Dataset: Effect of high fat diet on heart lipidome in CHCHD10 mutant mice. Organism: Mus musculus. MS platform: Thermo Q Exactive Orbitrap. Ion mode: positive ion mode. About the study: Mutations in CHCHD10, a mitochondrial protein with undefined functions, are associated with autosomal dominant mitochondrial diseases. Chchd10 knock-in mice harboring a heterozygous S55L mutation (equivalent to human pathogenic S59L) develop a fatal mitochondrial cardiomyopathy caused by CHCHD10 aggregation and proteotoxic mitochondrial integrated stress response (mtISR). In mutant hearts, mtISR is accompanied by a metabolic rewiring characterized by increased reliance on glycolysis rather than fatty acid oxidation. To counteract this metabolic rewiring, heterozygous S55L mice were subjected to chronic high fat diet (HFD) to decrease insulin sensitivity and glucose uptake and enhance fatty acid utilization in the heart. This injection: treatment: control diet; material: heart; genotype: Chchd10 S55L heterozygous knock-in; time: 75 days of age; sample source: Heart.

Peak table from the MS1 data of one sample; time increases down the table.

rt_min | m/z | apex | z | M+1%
23.04 | 892.7943 | 2.6e6 | 1 | 56
23.04 | 918.8088 | 2.0e6 | 1 | 60
23.04 | 696.6490 | 1.3e6 | - | -
23.04 | 866.7771 | 1.2e6 | 1 | 41
23.04 | 697.6523 | 9.8e5 | - | -
23.04 | 740.7123 | 7.3e5 | - | -
23.04 | 550.3962 | 6.3e5 | - | -
23.04 | 637.7046 | 6.3e5 | - | -
23.06 | 699.5338 | 3.2e6 | 1 | 65
23.06 | 575.4084 | 3.2e6 | 1 | 30
23.06 | 373.2365 | 2.7e6 | 1 | 17
23.06 | 833.5831 | 2.5e6 | 1 | 73
23.06 | 1142.3656 | 2.1e6 | - | -
23.06 | 395.3664 | 2.0e6 | - | -
23.06 | 545.5076 | 1.8e6 | 1 | 56
23.06 | 796.7075 | 1.8e6 | - | -
23.06 | 686.5211 | 1.3e6 | - | -
23.06 | 319.1897 | 1.3e6 | - | -
23.06 | 611.5544 | 1.2e6 | - | -
23.06 | 781.6117 | 1.2e6 | - | -
23.06 | 915.7815 | 1.1e6 | - | -
23.06 | 299.2726 | 1.0e6 | - | -
23.06 | 367.3352 | 8.9e5 | - | -
23.06 | 339.3041 | 5.3e5 | - | -
23.06 | 428.2862 | 4.9e5 | - | -
23.06 | 884.7766 | 4.3e5 | - | -
23.06 | 407.3663 | 3.9e5 | - | -
23.06 | 832.6992 | 3.9e5 | - | -
23.06 | 353.3196 | 3.3e5 | - | -
23.08 | 441.2991 | 4.8e6 | 1 | 34
23.08 | 777.6166 | 4.3e6 | 1 | 59
23.08 | 763.6006 | 3.9e6 | 1 | 60
23.08 | 1143.3644 | 2.9e6 | 1 | 87
23.08 | 838.6669 | 2.9e6 | - | -
23.08 | 796.5536 | 2.3e6 | - | -
23.08 | 387.2519 | 2.2e6 | - | -
23.08 | 727.5654 | 2.2e6 | 1 | 73
23.08 | 599.5523 | 2.2e6 | - | -
23.08 | 477.4449 | 1.9e6 | 1 | 22
23.08 | 495.3459 | 1.8e6 | 1 | 23
23.08 | 563.4088 | 1.8e6 | 1 | 18
23.08 | 409.3821 | 1.7e6 | - | -
23.08 | 796.5687 | 1.6e6 | - | -
23.08 | 600.5563 | 1.6e6 | - | -
23.08 | 439.2835 | 1.6e6 | 1 | 24
23.08 | 657.4870 | 1.3e6 | 1 | 55
23.08 | 465.4448 | 1.3e6 | 1 | 35
23.08 | 273.2571 | 1.2e6 | - | -
23.08 | 381.2413 | 1.1e6 | - | -
23.08 | 463.4289 | 1.1e6 | - | -
23.08 | 259.2413 | 1.0e6 | - | -
23.08 | 263.1271 | 9.2e5 | - | -
23.08 | 381.3508 | 9.0e5 | - | -
23.08 | 345.2053 | 8.9e5 | - | -
23.08 | 359.2208 | 6.2e5 | - | -
23.08 | 251.1273 | 4.6e5 | - | -
23.08 | 449.4129 | 4.4e5 | - | -
23.08 | 355.3351 | 2.9e5 | - | -
23.08 | 275.1269 | 2.8e5 | - | -
23.10 | 507.3461 | 3.1e6 | 1 | 35
23.10 | 739.5652 | 2.7e6 | 1 | 60
23.10 | 331.1895 | 2.5e6 | 1 | 15
23.10 | 327.3039 | 2.2e6 | 1 | 20
23.10 | 481.3305 | 2.2e6 | 1 | 34
23.10 | 630.5526 | 2.1e6 | - | -
23.10 | 549.3933 | 1.9e6 | - | -
23.10 | 617.4549 | 1.9e6 | 1 | 60
23.10 | 521.3615 | 1.9e6 | - | -
23.10 | 631.4704 | 1.8e6 | 1 | 58
23.10 | 413.2677 | 1.4e6 | - | -
23.10 | 453.2989 | 1.3e6 | - | -
23.10 | 285.2569 | 1.3e6 | - | -
23.10 | 824.6613 | 1.2e6 | - | -
23.10 | 731.5738 | 1.1e6 | 1 | 40
23.10 | 678.6756 | 1.0e6 | - | -
23.10 | 643.4718 | 9.8e5 | - | -
23.10 | 950.7327 | 9.1e5 | 1 | 67
23.10 | 710.7008 | 4.8e5 | - | -
23.10 | 271.2413 | 4.7e5 | - | -
23.10 | 313.2882 | 4.5e5 | - | -
23.10 | 401.2682 | 4.0e5 | - | -
23.10 | 287.2726 | 3.3e5 | - | -
23.10 | 333.2053 | 3.2e5 | - | -
23.10 | 421.3823 | 3.1e5 | - | -
23.12 | 685.5175 | 2.2e6 | - | -
23.12 | 914.7787 | 1.7e6 | - | -
23.12 | 589.4247 | 1.6e6 | 1 | 45
23.12 | 836.7310 | 1.6e6 | - | -
23.12 | 823.6565 | 1.2e6 | - | -
23.12 | 615.5335 | 1.1e6 | - | -
23.12 | 341.3195 | 1.1e6 | - | -
23.12 | 585.5388 | 1.1e6 | - | -
23.12 | 427.2838 | 1.1e6 | - | -
23.12 | 725.5479 | 7.5e5 | - | -
23.12 | 475.4287 | 7.5e5 | - | -
23.14 | 828.6841 | 4.7e6 | 1 | 55
23.14 | 862.7468 | 2.1e6 | 1 | 73
23.14 | 637.6113 | 1.2e6 | 1 | 48
23.14 | 865.7080 | 7.5e5 | - | -
23.14 | 660.6648 | 7.3e5 | - | -
23.14 | 388.2556 | 6.9e5 | - | -
23.16 | 1056.8332 | 2.5e6 | 1 | 73
23.16 | 899.7645 | 7.9e5 | - | -
23.16 | 619.6001 | 6.7e5 | - | -
23.16 | 611.5966 | 6.1e5 | - | -
23.16 | 652.5358 | 5.0e5 | - | -
23.16 | 835.4855 | 4.5e5 | - | -
23.16 | 653.5489 | 4.4e5 | - | -
23.16 | 617.5124 | 2.6e5 | - | -
23.18 | 383.3300 | 8.5e5 | 1 | 38
23.18 | 695.0105 | 2.7e5 | - | -
23.20 | 648.7370 | 2.2e6 | 1 | 48
23.20 | 974.8722 | 5.1e5 | - | -
23.20 | 550.4903 | 4.8e5 | - | -
23.20 | 873.7512 | 4.2e5 | 1 | 54
23.20 | 750.6596 | 3.9e5 | - | -
23.20 | 547.4718 | 3.9e5 | - | -
23.20 | 995.8202 | 3.9e5 | - | -
23.20 | 994.3283 | 3.7e5 | - | -
23.20 | 698.2544 | 3.5e5 | - | -
23.20 | 640.5866 | 3.4e5 | - | -
23.20 | 654.6388 | 3.0e5 | - | -
23.20 | 664.6310 | 2.7e5 | - | -
23.20 | 616.5368 | 2.7e5 | - | -
23.22 | 788.6742 | 1.7e6 | 1 | 49
23.22 | 864.7056 | 8.7e5 | - | -
23.22 | 732.7214 | 4.3e5 | - | -
23.22 | 341.3045 | 3.8e5 | - | -
23.22 | 724.6447 | 2.9e5 | - | -
23.24 | 890.7227 | 6.4e5 | 1 | 62
23.24 | 710.6648 | 5.4e5 | - | -
23.24 | 960.8580 | 3.8e5 | 1 | 59
23.24 | 922.3076 | 3.4e5 | - | -
23.24 | 1189.7634 | 3.4e5 | 1 | 41
23.24 | 751.5615 | 3.3e5 | 1 | 59
23.24 | 921.3110 | 3.2e5 | - | -
23.24 | 537.5352 | 3.2e5 | - | -
23.24 | 589.5187 | 3.2e5 | - | -
23.24 | 637.5577 | 3.0e5 | - | -
23.24 | 662.5713 | 2.9e5 | - | -
23.24 | 587.5397 | 2.8e5 | - | -
23.24 | 1070.3471 | 2.8e5 | 2 | 106
23.24 | 704.6903 | 2.7e5 | - | -
23.25 | 1032.8340 | 3.9e6 | 1 | 71
23.25 | 629.5493 | 3.7e6 | - | -
23.25 | 842.7070 | 2.6e6 | 1 | 56
23.25 | 712.6441 | 2.4e6 | 1 | 44
23.25 | 724.7160 | 1.6e6 | 1 | 50
23.25 | 982.8190 | 7.7e5 | 1 | 53
23.25 | 992.7690 | 6.7e5 | 1 | 71
23.25 | 313.2731 | 5.1e5 | - | -
23.25 | 754.7276 | 4.4e5 | 1 | 53
23.25 | 772.2733 | 4.1e5 | - | -
23.25 | 607.5652 | 4.1e5 | 1 | 49
23.25 | 776.6749 | 3.9e5 | 1 | 78
23.25 | 638.5712 | 3.9e5 | 1 | 61
23.25 | 917.7421 | 3.7e5 | - | -
23.25 | 986.8722 | 3.6e5 | 1 | 67
23.25 | 684.6488 | 3.5e5 | - | -
23.25 | 665.4599 | 3.2e5 | - | -
23.25 | 975.8765 | 3.2e5 | - | -
23.25 | 635.5421 | 2.6e5 | - | -
23.25 | 823.7564 | 2.6e5 | - | -
23.25 | 862.8932 | 2.5e5 | - | -
23.27 | 738.6594 | 3.6e6 | 1 | 48
23.27 | 838.7475 | 1.2e6 | 1 | 57
23.27 | 680.6906 | 7.0e5 | 1 | 50
23.27 | 956.8017 | 5.1e5 | 1 | 57
23.27 | 522.5602 | 5.1e5 | - | -
23.27 | 1023.8821 | 4.8e5 | - | -
23.27 | 1000.8888 | 4.6e5 | 1 | 77
23.27 | 802.6899 | 4.6e5 | 1 | 49
23.27 | 885.7884 | 3.8e5 | - | -
23.27 | 997.8671 | 3.7e5 | 1 | 80
23.27 | 794.6447 | 3.4e5 | - | -
23.27 | 948.9662 | 3.1e5 | - | -
23.27 | 398.4353 | 3.0e5 | - | -
23.27 | 1071.8523 | 2.6e5 | - | -
23.27 | 895.7425 | 2.6e5 | - | -
23.27 | 657.5818 | 2.5e5 | - | -
23.27 | 655.5646 | 2.4e5 | - | -
23.29 | 920.8247 | 1.1e6 | 1 | 60
23.29 | 642.6023 | 4.2e5 | - | -
23.31 | 864.7628 | 1.9e6 | 1 | 66
23.31 | 942.7528 | 1.2e6 | 1 | 66
23.31 | 1058.8460 | 8.8e5 | 1 | 67
23.31 | 916.7382 | 6.2e5 | - | -
23.31 | 634.5402 | 4.0e5 | - | -
23.31 | 870.6952 | 3.7e5 | 1 | 63
23.31 | 895.8133 | 3.3e5 | - | -
23.31 | 854.7427 | 2.7e5 | 1 | 46
23.31 | 680.4791 | 2.7e5 | - | -
23.33 | 726.6592 | 1.0e6 | - | -
23.33 | 614.5715 | 5.3e5 | 1 | 37
23.33 | 858.7249 | 3.7e5 | - | -
23.33 | 473.3983 | 2.9e5 | - | -
23.33 | 490.4251 | 2.6e5 | - | -
23.35 | 890.7789 | 3.9e6 | 1 | 60
23.35 | 837.5208 | 3.9e6 | 1 | 40
23.35 | 916.7947 | 2.8e6 | 1 | 61
23.35 | 776.7483 | 2.9e5 | 1 | 53
23.35 | 750.6962 | 2.7e5 | - | -
23.37 | 760.5839 | 2.0e6 | 1 | 43
23.37 | 969.7722 | 1.5e6 | - | -
23.37 | 811.6018 | 1.5e6 | - | -
23.37 | 792.5527 | 9.1e5 | 1 | 51
23.37 | 782.5699 | 6.5e5 | 1 | 53
23.37 | 1035.8506 | 6.3e5 | - | -
23.37 | 808.5824 | 5.6e5 | - | -
23.37 | 802.7637 | 5.0e5 | - | -
23.37 | 785.5874 | 4.4e5 | - | -
23.37 | 806.5685 | 4.1e5 | - | -
23.37 | 1046.8514 | 4.0e5 | 1 | 79
23.37 | 940.7949 | 3.5e5 | 1 | 68
23.37 | 768.7424 | 3.3e5 | 1 | 64
23.37 | 832.8825 | 2.6e5 | 1 | 63
23.37 | 838.6298 | 2.6e5 | - | -
23.37 | 339.3446 | 2.6e5 | - | -
23.37 | 438.3783 | 2.4e5 | - | -
23.39 | 856.7228 | 1.9e6 | 1 | 56
23.39 | 840.7068 | 1.6e6 | 1 | 69
23.39 | 724.6803 | 1.0e6 | 1 | 42
23.39 | 698.6645 | 7.7e5 | 1 | 48
23.39 | 664.7318 | 7.6e5 | 1 | 55
23.39 | 631.5636 | 6.3e5 | 1 | 55
23.39 | 412.4506 | 5.0e5 | - | -
23.39 | 904.9402 | 4.0e5 | - | -
23.39 | 663.6271 | 3.6e5 | - | -
23.41 | 738.7307 | 6.4e5 | 1 | 60
23.41 | 727.6624 | 5.3e5 | 1 | 34
23.41 | 694.7055 | 4.5e5 | 1 | 34
23.41 | 618.5125 | 4.3e5 | - | -
23.41 | 515.4244 | 3.8e5 | 1 | 42
23.41 | 896.7109 | 3.6e5 | 1 | 72
23.41 | 996.8346 | 3.2e5 | 1 | 61
23.43 | 892.7375 | 4.3e6 | 1 | 62
23.43 | 752.6749 | 1.9e6 | 1 | 52
23.43 | 1084.8655 | 8.2e5 | 1 | 81
23.43 | 606.5533 | 5.5e5 | - | -
23.43 | 665.6427 | 3.9e5 | - | -
23.43 | 676.9985 | 3.2e5 | - | -
23.43 | 706.7056 | 3.2e5 | - | -
23.43 | 808.6610 | 2.5e5 | 1 | 59
23.43 | 855.7054 | 2.4e5 | - | -
23.45 | 918.7530 | 5.1e6 | 1 | 62
23.45 | 866.7218 | 2.7e6 | 1 | 62
23.45 | 781.6481 | 2.1e6 | 1 | 56
23.45 | 1022.8510 | 6.3e5 | 1 | 78
23.45 | 551.5031 | 4.4e5 | 1 | 42
23.45 | 735.0614 | 2.7e5 | - | -
23.45 | 988.8859 | 2.5e5 | 1 | 68
23.47 | 1051.9132 | 4.5e5 | 1 | 92
23.47 | 1006.7041 | 2.6e5 | - | -
23.47 | 639.6279 | 2.4e5 | - | -
23.49 | 778.6908 | 2.6e6 | 1 | 54
23.49 | 1060.8644 | 1.3e6 | 1 | 70
23.49 | 994.7834 | 1.3e6 | 1 | 75
23.49 | 897.7573 | 1.1e6 | - | -
23.49 | 338.3411 | 9.8e5 | - | -
23.49 | 1020.7987 | 5.3e5 | 1 | 80
23.49 | 661.9509 | 4.6e5 | - | -
23.49 | 712.6800 | 3.6e5 | 1 | 73
23.49 | 904.8074 | 3.5e5 | 1 | 59
23.49 | 591.5346 | 3.4e5 | 1 | 44
23.49 | 1002.9038 | 2.9e5 | 1 | 75
23.49 | 1077.9278 | 2.8e5 | 1 | 94
23.49 | 852.7632 | 2.8e5 | - | -
23.51 | 870.7400 | 4.1e6 | - | -
23.51 | 918.8096 | 2.8e6 | 1 | 67
23.51 | 1010.8489 | 2.5e6 | 1 | 67
23.51 | 968.7686 | 2.2e6 | - | -
23.51 | 804.7066 | 1.3e6 | 1 | 77
23.51 | 984.8338 | 8.8e5 | 1 | 65
23.51 | 830.7224 | 8.3e5 | 1 | 65
23.51 | 1025.8970 | 3.4e5 | - | -
23.51 | 610.1833 | 2.8e5 | - | -
23.51 | 991.0143 | 2.8e5 | 1 | 81
23.53 | 892.7939 | 3.3e6 | 1 | 56
23.53 | 866.7780 | 1.1e6 | 1 | 58
23.53 | 752.7472 | 8.7e5 | 1 | 44
23.53 | 856.7359 | 7.6e5 | - | -
23.53 | 387.2522 | 4.0e5 | - | -
23.55 | 901.6460 | 1.0e6 | 1 | 58
23.55 | 455.3149 | 7.6e5 | 1 | 39
23.55 | 708.7212 | 6.7e5 | 1 | 41
23.55 | 942.8085 | 4.4e5 | 1 | 77
23.55 | 944.8196 | 4.3e5 | 1 | 61
23.55 | 699.5332 | 3.2e5 | - | -
23.55 | 753.5802 | 3.1e5 | - | -
23.55 | 631.4710 | 2.7e5 | - | -
23.55 | 545.5074 | 2.6e5 | - | -
23.57 | 950.7941 | 4.4e6 | 1 | 62
23.57 | 907.7265 | 4.4e6 | 1 | 62
23.57 | 964.8096 | 2.5e6 | 1 | 87
23.57 | 936.7782 | 2.5e6 | 1 | 74
23.57 | 923.7705 | 2.3e6 | - | -
23.57 | 713.5492 | 1.7e6 | 1 | 58
23.57 | 781.6115 | 1.6e6 | 1 | 56
23.57 | 924.7517 | 1.5e6 | 1 | 31
23.57 | 603.4400 | 1.5e6 | 1 | 49
23.57 | 671.5023 | 1.5e6 | 1 | 52
23.57 | 909.7459 | 1.5e6 | 1 | 32
23.57 | 535.3775 | 1.4e6 | 1 | 45
23.57 | 467.3150 | 1.3e6 | 1 | 42
23.57 | 645.4865 | 1.2e6 | 1 | 53
23.57 | 739.5651 | 1.1e6 | 1 | 35
23.57 | 577.4246 | 9.9e5 | 1 | 39
23.57 | 591.4403 | 9.9e5 | 1 | 49
23.57 | 523.3777 | 9.7e5 | 1 | 37
23.57 | 399.2523 | 9.4e5 | 1 | 32
23.57 | 659.5017 | 9.3e5 | - | -
23.57 | 441.2993 | 8.8e5 | 1 | 42
23.57 | 727.5650 | 8.3e5 | 1 | 45
23.57 | 767.5971 | 8.1e5 | 1 | 33
23.57 | 509.3622 | 7.9e5 | 1 | 41
23.57 | 807.6267 | 6.6e5 | - | -
23.57 | 845.6791 | 5.6e5 | - | -
23.57 | 832.6675 | 5.3e5 | - | -
23.57 | 395.3666 | 5.1e5 | - | -
23.57 | 327.3040 | 4.5e5 | - | -
23.57 | 667.6172 | 4.4e5 | 1 | 59
23.57 | 373.2368 | 3.8e5 | - | -
23.57 | 507.3463 | 3.5e5 | - | -
23.57 | 331.1898 | 3.4e5 | - | -
23.57 | 685.5176 | 3.1e5 | - | -
23.57 | 477.4449 | 3.0e5 | - | -
23.57 | 932.7687 | 2.8e5 | - | -
23.57 | 463.4293 | 2.7e5 | - | -
23.57 | 341.3199 | 2.6e5 | - | -
23.57 | 576.4120 | 2.6e5 | - | -
23.59 | 740.6751 | 3.2e6 | 1 | 51
23.59 | 804.7782 | 6.8e5 | 1 | 69
23.59 | 831.6639 | 5.6e5 | - | -
23.59 | 850.7834 | 5.4e5 | 1 | 57
23.59 | 575.4092 | 3.5e5 | - | -
23.59 | 758.2213 | 2.4e5 | - | -
23.61 | 1036.8642 | 1.9e6 | 1 | 63
23.61 | 812.6153 | 1.7e6 | 1 | 51
23.61 | 744.5526 | 1.2e6 | 1 | 33
23.61 | 830.7939 | 1.1e6 | 1 | 64
23.61 | 768.5529 | 1.0e6 | 1 | 54
23.61 | 876.8005 | 8.2e5 | - | -
23.61 | 856.8102 | 6.7e5 | 1 | 44
23.61 | 787.6643 | 6.3e5 | - | -
23.61 | 836.6131 | 6.2e5 | - | -
23.61 | 794.5669 | 6.1e5 | - | -
23.61 | 759.6364 | 5.7e5 | - | -
23.61 | 658.6481 | 5.7e5 | - | -
23.61 | 900.8012 | 4.2e5 | - | -
23.61 | 874.7860 | 4.1e5 | - | -
23.61 | 771.6463 | 3.4e5 | - | -
23.61 | 565.5661 | 3.1e5 | - | -
23.61 | 874.9300 | 2.7e5 | - | -
23.63 | 550.5915 | 1.6e6 | 1 | 43
23.63 | 1022.8125 | 6.8e5 | 1 | 68
23.63 | 915.8196 | 5.0e5 | - | -
23.63 | 631.5642 | 4.5e5 | - | -
23.63 | 547.4717 | 4.4e5 | - | -
23.63 | 392.2871 | 2.9e5 | - | -
23.63 | 975.7367 | 2.6e5 | - | -
23.63 | 675.0035 | 2.4e5 | - | -
23.65 | 865.5527 | 2.3e6 | 1 | 41
23.65 | 849.6936 | 1.3e6 | 1 | 62
23.65 | 797.6629 | 3.5e5 | - | -
23.65 | 812.7836 | 3.4e5 | - | -
23.65 | 570.4567 | 3.0e5 | - | -
23.65 | 726.6956 | 2.6e5 | - | -
23.67 | 754.6907 | 3.2e6 | 1 | 56
23.67 | 823.6777 | 7.7e5 | 1 | 59
23.67 | 926.8141 | 6.5e5 | 1 | 53
23.67 | 369.3511 | 6.1e5 | - | -
23.67 | 899.7112 | 4.8e5 | 1 | 68
23.67 | 946.9870 | 3.2e5 | - | -
23.67 | 739.0555 | 2.6e5 | - | -
23.69 | 901.7242 | 3.1e6 | 1 | 67
23.69 | 996.7985 | 2.1e6 | 1 | 74
23.69 | 875.7081 | 2.0e6 | 1 | 70
23.69 | 980.8622 | 1.9e6 | 1 | 64
23.69 | 938.8161 | 1.6e6 | - | -
23.69 | 662.9470 | 9.1e5 | - | -
23.69 | 967.8517 | 8.1e5 | - | -
23.69 | 900.7764 | 8.0e5 | - | -
23.69 | 917.6976 | 7.7e5 | 1 | 60
23.69 | 913.8050 | 5.8e5 | - | -
23.69 | 891.6832 | 5.5e5 | 1 | 72
23.69 | 409.3823 | 4.5e5 | - | -
23.69 | 873.6942 | 3.9e5 | - | -
23.69 | 1066.8285 | 3.6e5 | - | -
23.69 | 853.7271 | 3.4e5 | - | -
23.71 | 1004.8635 | 7.2e5 | 1 | 62
23.71 | 990.8472 | 6.3e5 | 1 | 56
23.71 | 962.8161 | 4.8e5 | 1 | 77
23.71 | 1030.8786 | 4.7e5 | 1 | 85
23.71 | 1079.9442 | 3.3e5 | 1 | 76
23.71 | 529.4394 | 3.2e5 | - | -
23.71 | 1034.0661 | 2.3e5 | - | -
23.73 | 925.7238 | 1.2e6 | 1 | 63
23.73 | 951.7401 | 9.1e5 | 1 | 60
23.73 | 953.8352 | 4.6e5 | - | -
23.73 | 941.6993 | 3.5e5 | 1 | 63
